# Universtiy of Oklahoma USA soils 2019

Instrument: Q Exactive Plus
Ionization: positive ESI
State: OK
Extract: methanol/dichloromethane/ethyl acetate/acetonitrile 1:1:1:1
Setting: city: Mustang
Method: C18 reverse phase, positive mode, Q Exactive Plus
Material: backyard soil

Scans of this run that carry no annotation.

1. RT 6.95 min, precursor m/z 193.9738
productMz: [58.066, 107.049, 135.044]
I: [26, 22, 100]

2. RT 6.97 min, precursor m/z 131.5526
productMz: [69.070, 78.997, 86.097, 97.008, 99.004, 122.019]
I: [4, 2, 100, 3, 21, 60]

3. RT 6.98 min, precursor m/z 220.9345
productMz: [56.966, 57.071, 90.977, 95.086, 119.086, 174.985, 198.001]
I: [7, 11, 100, 2, 2, 16, 9]

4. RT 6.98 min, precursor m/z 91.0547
productMz: [56.213, 65.039, 70.111, 91.055]
I: [2, 14, 12, 100]

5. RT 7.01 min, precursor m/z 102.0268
productMz: [56.966, 70.013, 79.018, 88.024]
I: [100, 15, 46, 23]

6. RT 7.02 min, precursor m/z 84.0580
productMz: [56.050, 73.032, 84.056]
I: [62, 4, 100]

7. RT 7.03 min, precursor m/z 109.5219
productMz: [69.045, 72.938, 77.999, 86.007, 87.004, 90.948, 96.010, 98.014]
I: [4, 5, 15, 6, 100, 3, 14, 3]

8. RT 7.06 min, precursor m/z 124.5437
productMz: [83.061, 84.045, 84.056, 107.061]
I: [100, 11, 18, 31]

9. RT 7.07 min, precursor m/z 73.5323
productMz: [50.205, 56.050, 57.034, 59.677, 66.814, 70.571]
I: [13, 100, 32, 14, 13, 11]

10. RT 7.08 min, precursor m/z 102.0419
productMz: [56.966, 70.013, 79.018, 88.023]
I: [100, 17, 46, 22]

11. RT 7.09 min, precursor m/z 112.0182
productMz: [56.966, 68.008, 70.013, 70.066, 77.013, 79.997, 86.019, 88.005, 89.002, 95.992, 98.008, 100.014, 100.029, 112.018]
I: [26, 13, 39, 8, 37, 7, 9, 5, 100, 6, 67, 8, 9, 9]

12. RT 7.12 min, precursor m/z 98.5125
productMz: [56.965, 57.045, 70.066, 70.973, 70.976, 81.070, 86.067]
I: [100, 9, 4, 3, 4, 4, 2]
